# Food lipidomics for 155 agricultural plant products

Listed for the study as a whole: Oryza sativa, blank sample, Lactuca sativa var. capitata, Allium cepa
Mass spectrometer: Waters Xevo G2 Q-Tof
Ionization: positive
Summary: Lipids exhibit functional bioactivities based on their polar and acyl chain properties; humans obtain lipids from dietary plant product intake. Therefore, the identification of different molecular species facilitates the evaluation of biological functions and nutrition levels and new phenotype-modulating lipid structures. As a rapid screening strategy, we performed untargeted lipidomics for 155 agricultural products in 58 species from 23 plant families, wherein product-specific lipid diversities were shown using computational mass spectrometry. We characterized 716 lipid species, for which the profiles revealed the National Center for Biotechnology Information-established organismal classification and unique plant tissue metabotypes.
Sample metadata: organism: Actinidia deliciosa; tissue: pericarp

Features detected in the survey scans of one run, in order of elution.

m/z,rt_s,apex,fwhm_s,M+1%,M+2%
488.329,37,5.5e2,3,-,-
190.954,37,4.0e2,2,-,-
188.958,37,6.3e2,2,-,-
182.989,37,3.1e2,2,-,-
171.148,37,8.9e2,3,-,-
249.210,38,4.3e2,3,-,-
197.003,38,3.6e2,6,-,-
488.346,38,4.0e2,6,-,-
513.332,38,3.3e2,1,-,-
283.182,39,3.2e2,5,-,-
170.131,39,6.1e2,3,-,-
532.330,39,3.5e2,2,-,-
511.304,39,5.4e2,3,-,-
486.337,39,3.4e2,4,-,-
215.017,40,4.8e2,3,-,-
513.322,40,7.4e2,2,-,-
499.300,40,3.9e2,2,-,-
453.300,41,5.2e2,2,-,-
529.330,41,3.6e2,2,-,-
467.317,41,3.2e2,2,-,-
486.327,41,3.4e2,4,-,-
144.985,42,4.3e2,3,-,-
217.107,42,3.2e2,2,-,-
457.332,42,6.9e2,9,-,-
553.326,42,3.2e2,2,-,-
529.304,42,3.2e2,4,-,-
523.304,42,2.9e2,2,-,-
197.007,42,3.5e2,2,-,-
532.338,42,3.7e2,7,-,-
288.296,43,3.1e2,3,-,-
523.316,43,2.9e2,1,-,-
523.293,43,5.3e2,2,-,-
437.304,43,6.8e2,5,-,-
553.314,43,3.5e2,2,-,-
146.980,44,3.6e2,2,-,-
171.148,44,6.5e2,3,-,-
214.252,44,4.8e2,3,-,-
113.069,44,5.0e2,2,-,-
190.959,45,5.2e2,2,-,-
141.089,45,3.3e2,2,-,-
214.257,45,6.0e2,3,-,-
144.980,45,6.0e2,1,-,-
128.106,45,3.5e2,1,-,-
288.293,45,7.0e2,4,-,-
513.327,45,6.2e2,6,-,-
170.128,45,5.3e2,4,-,-
185.107,45,4.2e2,2,-,-
467.311,45,3.2e2,2,-,-
499.302,45,3.0e2,3,-,-
523.298,45,3.0e2,2,-,-
182.983,45,2.9e2,3,-,-
227.067,45,9.8e2,5,26,-
202.115,45,5.4e2,2,-,-
218.156,45,4.3e2,7,-,-
283.182,45,3.9e2,3,-,-
270.205,46,9.4e2,9,20,-
483.308,46,7.0e2,4,-,-
188.958,46,4.7e2,3,-,-
184.105,46,4.4e2,3,-,-
523.284,46,3.9e2,3,-,-
523.311,47,3.5e2,4,-,-
199.168,48,3.5e2,3,-,-
251.182,48,3.4e2,3,-,-
149.023,48,4.0e2,3,-,-
288.289,49,8.1e2,5,-,-
197.000,49,3.7e2,6,-,-
171.147,50,6.4e2,6,-,-
515.324,50,5.0e2,3,-,-
268.153,50,3.4e2,2,-,-
170.131,51,3.4e2,6,-,-
451.317,52,5.8e2,4,-,-
181.120,52,3.2e2,2,-,-
525.312,52,6.6e2,2,-,-
470.345,52,4.1e2,1,-,-
520.357,52,3.0e2,4,-,-
190.960,53,1.0e3,2,-,-
502.350,53,4.2e2,6,-,-
467.312,53,3.6e2,2,-,-
169.131,53,3.4e2,2,-,-
505.354,53,3.0e2,2,-,-
525.325,53,4.6e2,2,-,-
182.986,53,3.0e2,5,-,-
170.128,53,6.2e2,3,-,-
295.225,53,2.9e2,2,-,-
515.338,54,5.0e2,3,-,-
534.341,54,4.8e2,2,-,-
504.383,54,4.3e2,3,-,-
215.015,54,3.6e2,1,-,-
269.204,54,6.0e2,2,-,-
504.360,55,5.6e2,1,-,-
441.335,55,4.5e2,4,-,-
467.317,55,6.1e2,3,48,-
486.327,55,6.3e2,9,-,-
453.334,55,6.3e2,4,-,-
533.343,55,4.0e2,2,-,-
471.344,56,7.2e2,2,-,-
452.324,56,3.2e2,5,-,-
171.149,56,6.1e2,4,-,-
470.334,56,3.4e2,3,-,-
190.962,56,3.5e2,2,-,-
